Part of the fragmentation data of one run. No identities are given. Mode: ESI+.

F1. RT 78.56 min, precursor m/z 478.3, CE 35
dominant, above 33% of base peak: [338.4]
intermediate, 8-33%: [337.4]
minor, below 8%: [461.4,460.5,419.2]

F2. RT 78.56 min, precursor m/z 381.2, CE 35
dominant, above 33% of base peak: [363.2]
intermediate, 8-33%: [364.5]
minor, below 8%: [345.3,325.2,323.1,321.1,308.3,293.3,209.1]

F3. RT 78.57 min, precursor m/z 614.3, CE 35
dominant, above 33% of base peak: [596.5]
intermediate, 8-33%: [597.3,595.5,579.3,572.3,570.3,568.2,556.2,555.3,553.1,550.7,540.4,529.7,523.4,510.3,468.1,426.2,422.6,411.3,410.3,396.1,382.1,377.2,282.9,265.4,195.3]
minor, below 8%: [542.2,539.8]

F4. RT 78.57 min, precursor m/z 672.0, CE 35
dominant, above 33% of base peak: [653.3,597.5]
intermediate, 8-33%: [671.8,654.2,652.4,638.3,636.4,628.6,625.4,613.5,611.4,585.2,541.0,525.4,512.9,511.7,506.5,499.4,493.3,467.4,459.2,455.3,415.6,406.3,333.3,311.2,221.0,212.0]

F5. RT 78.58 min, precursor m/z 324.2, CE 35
dominant, above 33% of base peak: [268.1]
minor, below 8%: [212.0]

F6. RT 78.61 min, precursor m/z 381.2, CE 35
dominant, above 33% of base peak: [363.2]
intermediate, 8-33%: [364.2]
minor, below 8%: [371.9,345.2,323.2,321.2,308.4,293.1]

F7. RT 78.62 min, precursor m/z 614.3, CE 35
dominant, above 33% of base peak: [597.7,596.1,595.0,572.5,533.9,511.8,504.9,384.4]
intermediate, 8-33%: [578.4,567.4,557.3,555.5,553.3,542.2,529.3,509.5,497.8,482.1,474.3,454.9,437.3,393.4,352.8,349.3,329.3,311.2,295.4,281.2]

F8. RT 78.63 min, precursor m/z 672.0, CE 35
dominant, above 33% of base peak: [654.4,653.3,639.0,635.3,627.6,617.6,611.5,597.4,585.0,551.2,457.3,353.3,265.0,252.9]
intermediate, 8-33%: [639.7,613.7,523.3,503.0,481.7,470.2,429.1,409.4,368.3,365.4,336.2,312.2,284.1,209.0]

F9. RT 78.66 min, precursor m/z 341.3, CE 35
dominant, above 33% of base peak: [325.2]
minor, below 8%: [307.1]

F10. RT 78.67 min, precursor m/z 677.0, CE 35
dominant, above 33% of base peak: [659.2,615.5,563.3]
intermediate, 8-33%: [658.0,645.1,635.9,633.3,630.6,617.4,603.3,600.3,589.5,560.9,556.9,515.5,506.5,496.6,471.1,459.7,419.5,404.1,401.1,391.4,383.2,357.3,348.4,319.1,311.3]

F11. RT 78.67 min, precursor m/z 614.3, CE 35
dominant, above 33% of base peak: [599.8,597.5,596.5,595.9,578.5,572.6,566.4,555.1,512.9,499.3,489.9,479.9,453.8,394.4,379.8]
intermediate, 8-33%: [614.7,569.8,560.9,556.1,551.6,520.7,519.3,513.6,470.4,455.2,374.1,353.4,307.3]

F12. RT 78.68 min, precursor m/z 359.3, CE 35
dominant, above 33% of base peak: [341.2]
intermediate, 8-33%: [265.3,251.1]
minor, below 8%: [353.2,350.4,349.6,344.2,342.9,342.1,331.2,327.4,323.2,318.0,315.2,314.0,303.1,285.2,271.1,254.9,248.0,247.1,233.0,210.8,199.0,197.0,189.1,162.9,122.8]

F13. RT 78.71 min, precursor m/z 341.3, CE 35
dominant, above 33% of base peak: [325.2]
minor, below 8%: [307.2]

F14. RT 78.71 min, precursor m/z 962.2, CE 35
dominant, above 33% of base peak: [940.7,938.7,929.7,927.6,907.0,743.1,740.2,735.3,659.1,622.7,493.3]
intermediate, 8-33%: [916.2,883.7,867.1,858.4,789.4,761.5,625.6,579.6,563.4,559.2,536.1,509.2,447.1,402.4,367.5,365.2,349.3]

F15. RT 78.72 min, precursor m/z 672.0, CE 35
dominant, above 33% of base peak: [654.2,653.6,597.4,593.2,583.2,580.9,552.8,546.2,537.9]
intermediate, 8-33%: [626.4,622.6,610.4,598.0,567.0,519.1,509.2,502.1,482.6,466.3,465.3,461.4,441.1,415.6,353.3,351.2,293.2,283.2,248.5]

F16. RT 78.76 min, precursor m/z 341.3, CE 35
dominant, above 33% of base peak: [325.2]
minor, below 8%: [307.3]

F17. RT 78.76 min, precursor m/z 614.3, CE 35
dominant, above 33% of base peak: [596.5,595.7,575.0,554.7,553.6,307.1,222.1]
intermediate, 8-33%: [594.5,578.3,568.3,567.4,555.8,552.4,540.4,523.2,521.4,519.1,509.4,491.5,416.4,411.7,400.4,393.0,377.2,308.6,300.3,270.2,239.9]

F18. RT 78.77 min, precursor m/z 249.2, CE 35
dominant, above 33% of base peak: [173.0,114.9]
intermediate, 8-33%: [231.1,116.8]
minor, below 8%: [221.2,207.2,203.1,193.1,191.1,189.0,175.0,161.1,136.9,100.9]

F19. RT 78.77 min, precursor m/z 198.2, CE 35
dominant, above 33% of base peak: [180.1,120.9,110.9,107.0,99.9,96.9,95.0,92.9,83.0,80.9,68.9]
intermediate, 8-33%: [181.2,163.1,156.1,152.1,142.1,135.1,128.0,125.0,113.9,110.1,108.9,85.9,85.0,78.9,71.9,71.0,66.9]

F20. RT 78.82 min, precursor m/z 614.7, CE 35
dominant, above 33% of base peak: [603.0,597.2,596.2,594.1,585.1,568.2,556.3,555.1,524.6,520.6,513.1,509.4,499.4,433.1,367.3]
intermediate, 8-33%: [614.6,579.2,578.0,564.7,557.4,541.3,527.9,516.3,472.9,393.2,391.5,336.2,320.8]

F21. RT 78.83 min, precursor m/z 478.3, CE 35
dominant, above 33% of base peak: [337.3]
minor, below 8%: [460.4]

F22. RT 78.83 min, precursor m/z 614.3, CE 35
dominant, above 33% of base peak: [596.4,581.7,567.7,555.5,525.9,322.5,220.3]
intermediate, 8-33%: [597.2,595.7,595.0,583.7,573.0,569.1,566.3,561.8,553.3,542.4,538.2,525.1,501.8,497.6,464.0,453.1,448.2,427.5,306.7,295.2,292.3]

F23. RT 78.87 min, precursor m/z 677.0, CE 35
dominant, above 33% of base peak: [515.5]
minor, below 8%: [659.5,658.5,604.3,560.7,557.5,533.1,445.3,420.9,365.3,347.4,339.0,254.9]

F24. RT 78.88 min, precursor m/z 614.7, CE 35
dominant, above 33% of base peak: [597.5,596.3,554.4,540.2]
intermediate, 8-33%: [583.3,579.1,578.0,573.4,560.2,556.3,524.1,515.1,494.0,475.3,458.4,439.2,409.3,396.3,385.1,360.0,359.2,339.3,328.3,323.1,322.5,311.3,283.1,224.9]

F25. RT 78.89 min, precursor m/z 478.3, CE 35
dominant, above 33% of base peak: [337.3]
intermediate, 8-33%: [460.3]
minor, below 8%: [459.5]

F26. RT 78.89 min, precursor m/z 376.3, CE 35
dominant, above 33% of base peak: [359.2,358.3,341.2]
intermediate, 8-33%: [340.5,335.3,332.3,330.9,320.3,319.2,317.3,251.3,241.5,195.0,176.9,163.1,143.0]
minor, below 8%: [348.2,338.2,300.3,286.8,270.5,269.1,268.1,260.2,219.2,209.0,192.4,151.2]

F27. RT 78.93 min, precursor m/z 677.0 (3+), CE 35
dominant, above 33% of base peak: [515.5]
intermediate, 8-33%: [658.4,365.1]
minor, below 8%: [631.4,612.2,610.6,590.5,589.2,560.7,475.2,397.3,389.4,381.2]

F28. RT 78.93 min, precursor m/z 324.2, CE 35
dominant, above 33% of base peak: [268.1]
minor, below 8%: [212.0]

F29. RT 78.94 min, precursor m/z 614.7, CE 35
dominant, above 33% of base peak: [597.7,597.0,596.3,579.2,568.6,555.3,495.3,353.4,342.8]
intermediate, 8-33%: [585.6,578.3,564.4,554.6,546.6,541.6,540.2,460.5,427.5,424.3,410.8,409.2,400.2,385.2,369.4,347.4,335.3,279.4,223.3]

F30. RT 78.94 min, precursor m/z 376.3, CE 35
dominant, above 33% of base peak: [359.3,358.4]
intermediate, 8-33%: [376.4,369.7,367.3,353.1,345.4,341.5,340.6,339.5,334.8,333.5,332.2,331.0,327.3,319.2,312.7,308.4,306.2,305.3,301.7,295.2,277.1,256.1,249.1,140.9,124.9,108.8]

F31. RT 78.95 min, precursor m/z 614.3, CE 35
dominant, above 33% of base peak: [596.3,567.8,555.4]
intermediate, 8-33%: [595.4,581.7,578.2,573.0,547.4,542.4,539.5,517.6,512.4,510.3,508.2,505.8,482.5,475.2,442.5,439.0,409.2,405.4,337.5,313.1,312.2,305.4,302.9,279.3,185.2]

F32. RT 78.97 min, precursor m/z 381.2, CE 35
dominant, above 33% of base peak: [363.2]
minor, below 8%: [364.1,340.2,334.9,323.2,321.2,308.5,303.3,293.3]

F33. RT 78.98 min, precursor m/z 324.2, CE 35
dominant, above 33% of base peak: [268.1]
minor, below 8%: [212.1]

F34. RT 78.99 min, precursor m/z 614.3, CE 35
dominant, above 33% of base peak: [596.2]
intermediate, 8-33%: [604.7,597.3,578.9,577.7,572.4,569.3,568.1,560.3,556.4,555.0,511.4,509.6,505.3,493.3,484.5,481.0,426.2,395.4,388.4,382.8,371.3,367.2,365.2,341.2,277.3,235.0,193.1]

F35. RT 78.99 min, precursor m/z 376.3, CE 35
dominant, above 33% of base peak: [367.1,359.3,358.2,341.2]
intermediate, 8-33%: [357.0,345.3,340.2,334.7,332.6,331.9,327.6,317.3,312.7,311.0,308.1,299.1,294.2,293.1,262.2,260.5,255.7,228.0,209.3,174.1,162.9,157.1,137.0,122.9]

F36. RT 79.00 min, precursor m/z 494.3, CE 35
dominant, above 33% of base peak: [476.4,184.0]
minor, below 8%: [433.1,386.3]

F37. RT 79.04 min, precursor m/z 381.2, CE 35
dominant, above 33% of base peak: [363.2]
minor, below 8%: [364.2,345.4,335.2,323.3,308.5,209.0]

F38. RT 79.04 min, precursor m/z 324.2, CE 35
dominant, above 33% of base peak: [268.1]
minor, below 8%: [212.0]

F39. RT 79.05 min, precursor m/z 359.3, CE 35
dominant, above 33% of base peak: [341.3,340.7]
intermediate, 8-33%: [323.4,315.3,278.2,265.3,251.3,247.2]
minor, below 8%: [350.4,342.7,313.3,295.2,287.2,285.2,271.1,246.5,228.8,211.1,203.2,187.2,151.0,135.0]

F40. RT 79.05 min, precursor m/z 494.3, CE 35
dominant, above 33% of base peak: [476.3,184.0]

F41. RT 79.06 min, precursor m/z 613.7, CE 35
dominant, above 33% of base peak: [613.8,595.3,567.2,455.3,411.5,379.1]
intermediate, 8-33%: [580.3,572.0,555.3,553.5,540.9,539.4,535.2,511.2,509.2,497.2,483.5,481.4,469.3,441.3,420.5,399.2,365.4,353.7,312.2,302.8,263.3,223.3]

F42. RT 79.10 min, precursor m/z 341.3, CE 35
dominant, above 33% of base peak: [325.2]
minor, below 8%: [307.2,283.3]

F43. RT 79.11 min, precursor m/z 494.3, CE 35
dominant, above 33% of base peak: [476.4,184.0]

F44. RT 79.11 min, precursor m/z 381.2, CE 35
dominant, above 33% of base peak: [363.2]
minor, below 8%: [364.4,323.1,321.2,308.4]

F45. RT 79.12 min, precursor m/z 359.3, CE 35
dominant, above 33% of base peak: [341.4,340.5]
minor, below 8%: [350.4,323.1,315.4,314.4,313.1,305.3,299.1,271.1,265.1,257.1,251.2,209.1,135.1,106.0]

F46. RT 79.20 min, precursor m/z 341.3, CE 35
dominant, above 33% of base peak: [325.3]
intermediate, 8-33%: [324.4]
minor, below 8%: [307.2,283.3]

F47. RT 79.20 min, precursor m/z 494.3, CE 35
dominant, above 33% of base peak: [477.4,476.3,184.0]
intermediate, 8-33%: [184.9]

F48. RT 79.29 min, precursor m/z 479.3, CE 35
dominant, above 33% of base peak: [461.2,460.2,338.4,337.3]
minor, below 8%: [418.2,417.2,264.3,263.2]

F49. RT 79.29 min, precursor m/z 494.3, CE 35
dominant, above 33% of base peak: [477.4,184.0]
intermediate, 8-33%: [476.4,185.0]

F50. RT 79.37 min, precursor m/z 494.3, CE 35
dominant, above 33% of base peak: [477.4,476.4,184.0]
minor, below 8%: [185.1]

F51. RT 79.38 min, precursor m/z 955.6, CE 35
dominant, above 33% of base peak: [478.1]
intermediate, 8-33%: [909.6,499.4,460.3,351.0,337.3]
minor, below 8%: [897.8,862.1,800.1,738.7,691.5,467.3,461.3,445.4,439.3]

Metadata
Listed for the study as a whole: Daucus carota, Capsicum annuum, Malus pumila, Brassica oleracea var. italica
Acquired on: LTQ-FT (Thermo Fisher Scientific)
Sample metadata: tissue: peeled fruit; organism: Citrus sinensis; isolate: KDRI2022_SE62_KP011
Project: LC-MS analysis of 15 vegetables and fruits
